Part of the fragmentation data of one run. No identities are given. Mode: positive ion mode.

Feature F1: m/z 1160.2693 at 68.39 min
117.848 1.0
282.315 3.8
296.331 28.9
300.326 24.5
328.356 1.3
338.376 1.9
352.393 8.9
356.388 11.6
534.595 4.9
552.607 97.0
590.662 5.1
608.669 100.0
644.449 1.1

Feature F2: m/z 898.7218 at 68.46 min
184.114 100.0
185.194 5.3
522.577 2.0
551.605 2.2
577.809 2.7
603.973 3.0
613.728 3.6
615.735 5.5
616.713 3.5
634.641 4.4
641.349 3.3
642.020 2.1
643.791 3.2
712.982 2.2
713.903 21.4
715.986 2.7
756.905 3.2
757.917 2.0
785.920 6.4
786.960 2.6
838.314 2.3
839.034 5.0
840.082 3.9
841.119 5.9
864.323 3.7
880.036 21.6
881.055 38.0
882.076 6.3

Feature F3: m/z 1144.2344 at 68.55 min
464.942 10.5
552.849 54.7
559.779 9.9
566.765 18.4
583.516 20.8
591.802 15.3
592.954 100.0
593.953 11.4
611.754 16.6
613.895 10.7
633.136 10.5
705.867 12.5
721.224 14.4
775.029 10.5
795.896 10.5
804.785 10.7
805.872 9.6
808.131 9.6
903.141 10.9
930.470 14.7
938.541 14.1
956.176 11.4
1020.599 11.6
1084.389 33.1
1086.598 9.9
1108.194 11.2
1126.357 76.9
1127.036 11.6

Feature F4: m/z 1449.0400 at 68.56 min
436.847 29.9
574.708 34.9
578.884 24.4
599.717 19.7
600.723 22.8
827.624 20.2
845.219 36.7
846.610 61.0
847.594 47.4
848.726 19.0
849.757 77.8
853.678 79.7
854.669 76.4
856.482 38.0
861.706 20.8
871.778 64.1
873.033 70.8
873.867 70.5
874.798 58.2
875.669 94.3
876.749 100.0
882.167 21.4
899.875 54.2
1044.124 38.9
1055.451 25.2
1317.294 32.2
1342.426 24.5
1431.568 52.4

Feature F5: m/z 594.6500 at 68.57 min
97.101 1.6
284.295 23.1
285.298 22.3
286.301 2.7
323.350 1.5
340.358 29.5
341.361 40.9
342.364 6.2
575.631 3.0
594.646 100.0

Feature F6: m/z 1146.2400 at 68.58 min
487.565 4.5
529.600 5.6
552.790 48.9
553.912 4.2
561.627 19.6
566.997 4.2
568.774 3.0
580.306 3.5
580.988 8.6
584.638 3.7
585.766 13.1
592.826 5.2
593.876 6.2
594.914 80.6
608.865 5.7
893.796 4.4
894.898 3.8
1034.238 3.0
1074.190 9.1
1086.123 4.7
1087.090 5.1
1088.079 3.3
1097.384 5.0
1110.611 5.0
1113.682 4.3
1114.359 100.0
1127.727 8.2
1128.344 12.3

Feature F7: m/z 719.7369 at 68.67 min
184.186 17.4
185.093 3.3
524.988 4.0
525.810 9.3
577.768 8.5
578.714 100.0
579.759 6.4
593.695 4.0
603.957 3.5
646.018 5.3
646.979 3.4
649.812 3.2
657.990 3.4
659.172 4.5
659.993 9.5
660.850 9.6
661.922 8.7
662.942 12.6
663.897 15.5
675.155 4.0
677.856 4.9
683.984 16.6
684.895 5.7
686.006 7.0
688.046 4.8
701.060 34.0
701.968 89.9
702.977 23.0

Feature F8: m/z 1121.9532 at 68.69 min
489.571 3.9
529.672 5.2
533.615 1.4
561.608 39.3
562.544 1.3
702.852 2.5
731.806 2.5
882.023 3.1
1050.266 10.3
1073.242 6.2
1090.204 100.0
1090.888 2.3
1104.245 3.6

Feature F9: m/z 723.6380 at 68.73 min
471.576 8.4
578.836 19.1
593.291 10.0
596.555 14.0
597.551 14.5
599.803 17.0
625.837 29.5
634.828 6.7
647.012 9.1
660.091 7.8
661.117 10.6
663.022 11.7
664.768 9.9
665.944 31.4
667.825 24.2
678.031 8.3
679.060 10.2
679.834 13.6
680.814 12.4
681.821 18.5
686.918 7.6
687.968 8.8
688.993 7.7
690.922 9.4
704.896 72.6
705.840 100.0
706.820 41.3
717.554 6.7

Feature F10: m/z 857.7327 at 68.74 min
184.130 40.1
538.719 4.9
575.696 3.6
592.849 4.1
601.725 12.6
603.924 5.2
611.737 5.0
629.987 4.5
671.909 5.8
672.953 6.2
713.967 4.5
716.984 31.4
725.989 3.9
770.111 4.8
772.906 8.1
784.036 8.3
797.206 3.8
798.097 14.1
798.986 6.5
799.847 9.6
801.942 22.3
812.000 5.5
822.123 7.9
826.248 3.6
827.935 11.0
839.179 19.9
840.070 100.0
841.048 24.6

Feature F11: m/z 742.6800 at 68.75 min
184.138 2.5
264.334 8.2
404.418 1.3
498.798 2.7
523.675 18.0
524.671 72.4
525.663 100.0
526.558 1.6
551.671 1.4
552.715 3.5
553.761 5.8
601.830 13.8
612.009 1.1
681.885 1.6
682.861 2.2
683.759 6.9
684.889 3.1
685.972 1.6
699.913 1.6
706.064 1.2
706.953 1.1
707.931 1.2
712.018 3.1
713.006 1.3
715.047 1.3
723.955 37.5
724.926 30.8
725.820 1.9

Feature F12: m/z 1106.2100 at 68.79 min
296.330 3.6
297.333 2.4
535.593 1.6
552.607 50.8
553.610 100.0
554.614 54.2

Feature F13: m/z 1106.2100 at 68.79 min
552.847 49.8
553.827 100.0
554.817 51.9
555.943 1.4

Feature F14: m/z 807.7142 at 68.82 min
149.841 9.8
184.073 100.0
188.160 8.2
195.947 8.9
214.915 8.6
298.673 8.9
376.328 9.0
454.055 8.9
507.759 9.2
550.590 15.3
586.946 8.7
588.503 9.3
760.783 9.7

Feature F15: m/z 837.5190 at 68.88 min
184.220 2.1
340.075 21.3
347.738 2.6
389.684 2.1
445.671 100.0
464.419 6.6
480.857 3.0
524.740 1.7
584.748 1.7
597.690 1.9
599.279 2.0
607.888 1.7
636.910 1.8
654.907 2.7
677.918 2.3
750.896 1.9
776.920 3.3
777.844 20.1
778.904 50.6
780.016 5.3
780.949 22.6
781.925 13.3
793.651 4.6
794.919 2.7
803.302 2.2
819.124 12.6
820.049 20.3
820.700 25.3

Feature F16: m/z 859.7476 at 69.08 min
184.145 26.9
521.764 6.9
523.636 10.2
559.782 5.8
561.713 6.9
603.945 8.5
604.725 7.3
673.954 7.8
674.837 45.9
676.962 5.5
718.908 38.1
728.091 8.2
732.699 6.8
772.492 8.5
782.042 6.3
786.057 12.9
800.054 25.3
800.907 17.9
802.004 24.6
803.124 7.3
803.947 14.9
824.077 11.9
825.048 7.0
829.906 6.6
831.395 6.3
841.139 33.9
842.132 100.0
842.986 32.2

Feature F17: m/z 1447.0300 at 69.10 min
575.724 9.1
603.817 17.4
816.032 6.3
827.979 8.8
843.753 20.4
844.795 20.3
853.738 60.2
854.740 44.2
868.675 6.8
871.767 100.0
872.711 49.7
873.852 19.9
884.896 5.9
898.789 15.6
902.815 7.3
1113.325 7.5
1165.270 22.9
1191.367 12.3
1192.265 15.0
1196.323 8.4
1355.338 7.8
1371.432 10.2
1389.898 11.6
1402.662 6.6
1411.892 9.2
1428.136 6.6
1429.555 18.7
1431.130 7.0

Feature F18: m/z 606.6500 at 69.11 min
265.294 23.3
285.013 59.3
341.249 35.6
357.223 17.1
587.776 20.3
588.828 100.0
589.963 29.0

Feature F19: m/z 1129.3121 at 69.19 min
281.201 3.1
341.252 2.9
342.214 3.2
343.151 3.7
355.209 7.3
356.230 8.1
357.203 6.3
429.247 17.9
430.274 11.9
431.255 6.3
487.573 3.1
503.261 3.5
504.231 3.9
543.914 3.3
544.567 2.9
552.786 95.0
553.731 7.7
554.521 2.4
569.705 2.2
578.811 100.0
652.452 2.2
874.288 3.2
878.767 2.2
1070.089 4.0
1070.956 8.8
1097.494 2.4
1112.387 8.5
1113.515 8.3

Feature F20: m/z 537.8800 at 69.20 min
282.351 14.7
299.370 3.9
314.859 1.0
477.659 3.1
478.849 2.6
479.689 2.4
481.744 1.3
491.728 3.3
492.858 1.5
494.580 1.6
502.735 1.3
504.291 12.5
505.331 15.6
510.145 1.0
519.133 2.0
520.458 100.0
521.326 43.5
522.381 2.2

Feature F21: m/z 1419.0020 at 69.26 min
575.774 25.6
787.938 45.6
800.243 44.7
816.995 32.8
823.201 30.8
825.663 100.0
830.845 46.8
832.977 44.1
843.606 32.5
844.658 62.0
854.642 34.5
857.874 28.6
871.749 41.3
931.951 31.4
940.236 29.6
981.453 26.6
1082.112 30.2
1165.466 35.5
1173.194 75.8
1290.095 45.4
1319.682 34.5
1331.569 46.6
1343.100 29.4
1359.484 39.0
1382.833 54.8
1392.561 29.0
1400.776 68.7
1402.029 32.8

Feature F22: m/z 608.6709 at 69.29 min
552.616 6.2
590.068 5.4
591.027 74.6
591.897 100.0

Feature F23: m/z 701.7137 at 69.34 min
179.230 3.5
225.241 4.4
267.289 5.1
281.318 5.6
337.417 8.8
365.449 11.6
421.510 5.6
477.673 6.8
491.754 8.6
505.677 5.5
519.705 6.6
533.734 8.2
547.739 6.6
561.920 6.8
575.836 6.3
589.790 5.6
603.896 5.9
617.852 5.1
628.004 4.3
631.875 8.6
641.791 5.9
643.730 7.0
645.892 7.0
656.006 7.9
666.002 9.6
683.157 8.2
683.961 100.0
684.963 6.2

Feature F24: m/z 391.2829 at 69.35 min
113.145 33.7
123.150 1.0
149.120 80.9
167.103 17.0
251.269 1.0
259.970 2.4
261.147 19.4
279.250 100.0
280.064 2.1
281.068 2.1
333.348 1.7
345.378 1.1
372.388 1.4
374.424 1.9

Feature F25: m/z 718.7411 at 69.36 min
184.106 6.0
355.410 3.7
364.350 2.8
524.868 3.3
532.671 1.2
575.763 1.6
577.701 56.4
578.455 2.6
645.935 1.1
658.070 1.3
659.811 2.3
660.884 1.8
661.877 1.1
662.921 3.2
672.926 1.1
683.032 1.8
683.887 7.6
685.982 1.7
686.964 1.4
699.993 5.5
701.060 29.3
701.928 100.0
702.659 3.3

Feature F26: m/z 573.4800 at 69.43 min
135.097 9.5
137.157 4.6
147.170 5.4
149.140 6.4
161.185 5.5
163.195 6.5
177.212 5.4
189.236 5.4
217.246 9.6
237.282 27.4
245.294 24.6
247.302 4.4
263.254 21.2
291.299 7.2
293.353 5.8
311.338 100.0
319.393 41.4
335.378 5.4
337.393 93.4
339.377 66.4
475.583 4.5
481.533 13.1
499.662 22.8
515.571 5.4
517.621 20.1
554.666 12.3
555.696 36.9
556.557 10.1

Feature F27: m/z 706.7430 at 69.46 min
95.085 2.8
97.101 2.6
109.101 3.4
111.117 2.2
121.101 1.5
123.117 4.1
125.000 1.9
130.087 1.3
137.132 1.0
149.133 1.1
184.073 100.0
185.077 2.8
622.686 3.3
632.710 1.5
633.656 1.6
660.699 1.3
674.680 1.9
688.734 3.8
706.742 74.7

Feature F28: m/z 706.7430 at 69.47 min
167.210 1.6
184.091 13.7
185.073 1.1
565.858 1.5
579.759 1.4
580.665 2.1
613.944 1.4
622.946 10.9
632.913 2.7
633.876 3.8
646.024 1.8
646.958 2.9
647.884 1.3
648.940 2.4
650.848 1.0
653.922 15.4
660.961 1.9
661.984 1.6
669.937 2.1
671.324 13.3
671.953 100.0
672.654 7.0
673.862 2.6
674.931 6.9
688.116 8.6
688.972 37.1
689.922 40.6
690.728 1.7

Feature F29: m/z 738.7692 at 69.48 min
482.751 7.8
494.449 5.7
555.741 6.4
581.075 5.0
597.658 12.4
606.865 16.2
607.963 46.6
615.879 7.3
629.831 5.2
631.937 9.5
655.909 6.2
667.122 7.4
668.038 10.9
673.941 11.0
675.724 18.1
678.688 5.3
679.909 9.3
680.875 23.2
682.952 7.9
686.065 5.5
693.913 5.1
695.757 11.1
702.866 9.3
703.776 31.9
709.399 5.1
720.795 100.0
721.704 35.7
730.151 8.4

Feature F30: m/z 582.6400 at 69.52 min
563.956 100.0
564.993 6.1

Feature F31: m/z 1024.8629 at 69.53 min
376.454 1.4
464.508 69.2
465.357 1.6
474.554 1.2
543.723 6.8
560.895 3.4
561.738 100.0
562.884 1.5
588.940 1.2
589.841 4.1
606.868 2.5
617.820 1.4
686.825 31.3
712.842 2.0
714.764 15.5
742.909 1.1
758.875 1.9
760.931 1.3
784.276 1.0
784.962 17.8
1007.143 11.7

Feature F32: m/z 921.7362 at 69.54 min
552.794 14.8
575.709 8.1
576.701 6.5
597.682 9.6
598.653 11.7
599.674 34.4
600.676 33.0
601.720 32.6
602.701 34.7
620.825 4.5
621.690 10.0
622.699 8.4
623.759 13.8
624.692 19.3
625.778 17.1
626.735 17.4
627.787 3.9
649.830 6.9
650.752 5.5
652.843 6.0
738.916 3.4
861.908 23.2
862.907 12.2
885.969 5.4
886.967 8.1
903.123 8.6
904.026 49.2
904.981 100.0

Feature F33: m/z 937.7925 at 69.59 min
94.125 62.3
97.102 85.5
124.009 58.4
129.070 64.9
184.074 100.0
236.116 63.6
358.025 72.1
405.803 78.8
415.153 65.5
473.069 76.4
560.994 57.5
659.583 68.1
661.484 79.0
684.448 85.4
708.124 77.5
791.536 70.5
791.868 76.5
882.010 64.1

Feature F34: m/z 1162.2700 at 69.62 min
296.331 1.5
324.363 1.2
563.629 1.1
580.638 49.7
581.641 100.0
582.645 49.5

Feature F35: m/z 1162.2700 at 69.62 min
580.884 53.1
581.868 100.0
582.837 50.6
583.615 3.0

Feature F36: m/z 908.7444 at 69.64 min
197.175 49.0
287.331 6.8
575.799 16.7
585.800 10.2
587.571 10.6
589.853 10.8
597.858 8.4
599.814 16.6
601.720 10.7
603.774 9.0
609.832 12.6
611.754 12.4
613.737 17.2
637.723 21.7
667.726 7.2
679.876 7.0
781.818 7.0
824.101 17.2
831.816 8.7
846.021 10.9
850.131 7.6
851.072 8.2
863.965 100.0
873.374 7.5
874.158 25.0
890.245 12.8
891.187 34.4
892.052 93.3

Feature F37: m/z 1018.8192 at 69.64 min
336.773 25.6
577.757 67.3
600.700 30.9
607.994 37.4
611.695 28.4
683.016 33.1
695.044 30.0
752.760 31.5
762.400 29.1
791.012 51.6
812.329 28.0
866.806 31.1
877.950 71.8
885.645 34.9
895.133 34.0
898.207 30.5
902.141 30.5
915.900 47.2
938.173 34.9
945.251 31.4
959.211 36.3
961.147 100.0
974.323 29.5
982.865 36.3
985.284 30.5
1000.331 87.6
1001.144 79.9
1001.982 46.0

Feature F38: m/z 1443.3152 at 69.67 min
615.865 22.9
621.002 31.5
697.191 25.8
727.807 40.5
797.351 19.7
815.673 25.8
865.880 26.2
867.830 48.2
868.914 26.0
869.670 29.1
870.720 38.5
895.902 22.0
954.942 28.0
979.270 19.5
995.310 25.2
1026.383 25.1
1096.116 24.9
1176.754 26.9
1262.629 32.7
1371.680 24.5
1399.795 49.0
1410.736 24.2
1411.848 30.3
1417.749 41.7
1426.663 80.3
1427.559 32.5
1435.586 100.0
1441.598 35.8

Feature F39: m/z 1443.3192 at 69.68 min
566.739 22.0
575.682 17.5
631.628 28.5
813.946 35.9
837.848 18.7
853.577 19.0
857.812 19.1
867.919 51.7
868.725 41.1
869.732 20.2
871.880 15.7
905.681 26.3
992.447 22.9
1030.858 29.6
1060.431 16.4
1063.558 17.7
1129.645 26.0
1133.226 39.2
1161.534 33.9
1173.305 16.4
1175.380 18.2
1190.669 18.7
1282.722 19.0
1332.905 28.7
1369.763 25.7
1384.325 40.3
1390.419 23.3
1425.868 100.0

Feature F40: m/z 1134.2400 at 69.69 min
296.331 4.1
297.335 4.1
324.365 1.3
534.597 1.0
552.607 47.0
553.610 97.0
554.614 46.0
580.638 45.5
581.641 100.0
582.645 51.1

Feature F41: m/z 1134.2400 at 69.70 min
552.844 45.4
553.824 87.0
554.833 43.9
580.870 47.4
581.881 100.0
582.846 53.2
583.523 2.3
1134.248 1.6

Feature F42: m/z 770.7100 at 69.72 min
495.661 17.1
496.670 54.2
498.379 2.0
523.700 25.4
524.704 83.7
525.700 100.0
526.567 3.3
551.794 3.8
552.793 11.4
553.769 19.4
629.762 5.0
712.955 1.1
752.098 3.1
753.065 4.0

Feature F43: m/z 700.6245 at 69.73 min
364.385 4.8
390.399 5.8
571.796 1.0
580.973 3.0
581.865 17.0
582.865 58.4
583.880 28.0
584.962 1.1
642.837 2.1
665.952 1.3
681.928 5.7
682.967 16.5
683.835 100.0
684.885 1.6

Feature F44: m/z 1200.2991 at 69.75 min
498.596 6.7
559.543 5.3
571.712 4.5
572.991 10.4
580.870 19.1
592.891 8.3
596.672 76.0
597.716 51.9
613.730 18.4
620.903 74.3
621.558 4.2
624.627 7.8
640.069 15.5
641.630 7.7
648.939 11.8
688.714 5.5
691.812 9.5
781.670 4.9
825.083 4.7
890.200 3.9
948.237 4.5
1060.182 5.8
1140.439 24.5
1142.412 5.4
1171.151 4.1
1182.402 23.9
1183.406 11.0
1200.314 100.0

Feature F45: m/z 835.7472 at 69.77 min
497.675 6.7
515.711 5.1
525.756 9.6
534.621 3.7
535.755 11.2
536.787 6.9
537.781 6.5
538.831 7.0
549.686 4.8
550.720 7.5
562.820 7.9
563.791 15.8
564.719 14.7
565.632 5.5
575.714 5.8
576.752 3.9
577.687 6.9
578.807 8.7
590.809 6.2
591.814 3.6
592.831 5.4
605.822 4.4
723.757 4.6
776.919 17.7
779.894 100.0
817.157 4.0
818.056 17.8
818.987 29.8

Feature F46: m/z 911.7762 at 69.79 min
388.357 5.5
389.438 10.1
563.377 5.2
592.741 7.1
594.533 7.0
601.691 8.1
613.772 7.4
624.687 5.4
629.626 14.0
631.988 5.0
651.778 12.3
799.736 5.8
809.925 7.8
818.826 15.8
827.004 31.8
832.852 5.9
848.839 23.1
852.092 16.8
853.136 9.7
854.071 15.0
864.821 22.0
866.114 5.1
876.196 9.7
877.058 6.0
879.961 9.0
893.197 23.5
894.132 100.0
895.026 50.9

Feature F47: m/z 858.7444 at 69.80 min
339.419 3.5
533.668 4.1
535.763 4.3
547.693 8.7
549.703 15.1
559.675 39.7
560.788 2.3
561.732 78.9
563.746 3.8
573.701 46.8
575.719 14.1
585.717 5.0
587.735 58.6
588.772 1.7
589.743 10.0
599.689 7.7
601.732 23.1
603.781 25.2
613.824 3.3
615.789 4.0
673.899 3.4
773.997 1.7
800.998 1.6
823.994 14.3
840.255 2.2
841.119 7.3
841.989 100.0
842.887 1.7

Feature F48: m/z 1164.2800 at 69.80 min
90.014 1.3
114.005 1.4
123.047 1.4
175.223 1.3
246.876 1.5
247.899 1.4
261.006 1.6
270.699 1.8
402.823 1.7
461.330 1.4
564.638 2.6
580.639 17.5
581.641 62.6
582.644 100.0
583.648 67.8
584.652 14.1
623.900 1.5
753.449 1.2
944.358 1.3
967.995 1.7
1123.412 1.4

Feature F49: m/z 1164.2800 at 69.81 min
564.930 1.2
580.855 17.3
581.864 63.5
582.850 100.0
583.836 63.9
584.852 18.1

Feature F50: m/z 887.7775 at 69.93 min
106.912 6.4
109.004 7.1
180.154 6.2
184.073 60.4
185.075 5.7
213.831 5.8
214.997 5.7
269.105 6.0
275.193 5.8
453.717 6.0
562.615 6.0
564.692 6.7
566.978 5.5
775.686 6.5
887.769 100.0

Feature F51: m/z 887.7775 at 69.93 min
543.760 6.6
549.732 9.2
564.699 6.6
575.722 7.0
576.744 11.4
578.901 7.9
587.726 6.7
588.796 16.6
589.827 18.4
590.806 20.9
591.721 9.8
595.710 7.6
603.828 8.3
615.762 9.6
616.514 9.9
631.826 24.0
632.837 7.0
634.006 7.7
756.156 7.5
810.015 6.8
828.027 19.3
831.881 7.9
851.215 8.4
852.240 11.0
852.976 9.1
869.181 60.4
870.235 100.0
871.052 63.9

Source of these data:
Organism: Homo sapiens
MS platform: LTQ Orbitrap Velos
Material: primary human airway epithelial cells
Treatment: mock infection
Method: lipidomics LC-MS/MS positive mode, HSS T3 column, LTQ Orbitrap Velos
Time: 0 h
Title: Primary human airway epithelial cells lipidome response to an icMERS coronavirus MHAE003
